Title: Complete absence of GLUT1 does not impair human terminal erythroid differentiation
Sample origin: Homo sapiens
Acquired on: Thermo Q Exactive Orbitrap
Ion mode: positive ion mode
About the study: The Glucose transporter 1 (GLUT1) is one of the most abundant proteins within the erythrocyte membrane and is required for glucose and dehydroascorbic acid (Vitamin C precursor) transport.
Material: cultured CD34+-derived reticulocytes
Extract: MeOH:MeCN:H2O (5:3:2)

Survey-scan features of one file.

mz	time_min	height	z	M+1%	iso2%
91.006	0.56	3.3e5	-	-	-
143.959	0.56	3.2e5	-	-	-
116.972	0.56	3.0e5	-	-	-
116.962	0.56	3.0e5	-	-	-
131.118	0.57	1.6e6	1	7	-
74.034	0.57	4.7e5	-	-	-
305.148	0.57	3.7e5	-	-	-
71.530	0.57	3.4e5	-	-	-
130.086	0.58	6.1e5	1	7	-
203.223	0.59	3.2e7	1	11	-
146.165	0.59	1.8e7	1	0	-
129.139	0.59	9.5e6	1	8	-
215.223	0.59	2.1e6	1	11	-
272.944	0.59	8.7e5	1	12	-
245.233	0.59	7.4e5	-	-	-
147.113	0.59	6.6e5	1	8	-
288.917	0.59	5.6e5	-	-	-
156.077	0.59	4.7e5	-	-	-
204.220	0.59	4.0e5	-	-	-
191.076	0.59	3.9e5	-	-	-
204.957	0.59	3.8e5	-	-	-
168.147	0.59	3.3e5	-	-	-
424.892	0.59	3.2e5	-	-	-
225.205	0.59	3.1e5	-	-	-
340.931	0.59	2.9e5	-	-	-
147.168	0.59	1.4e6	1	4	-
158.165	0.59	3.7e5	-	-	-
242.925	0.60	2.0e7	1	3	8
226.951	0.60	1.7e7	1	4	1
90.977	0.60	1.3e7	1	1	-
158.964	0.60	6.8e6	-	-	-
174.938	0.60	4.2e6	1	2	7
446.887	0.60	3.5e6	1	8	6
378.899	0.60	3.4e6	1	6	7
462.860	0.60	3.0e6	1	8	13
394.873	0.60	2.9e6	1	5	14
362.925	0.60	2.1e6	1	6	-
430.913	0.60	1.9e6	1	7	-
514.874	0.60	1.8e6	1	8	7
478.835	0.60	1.5e6	1	7	20
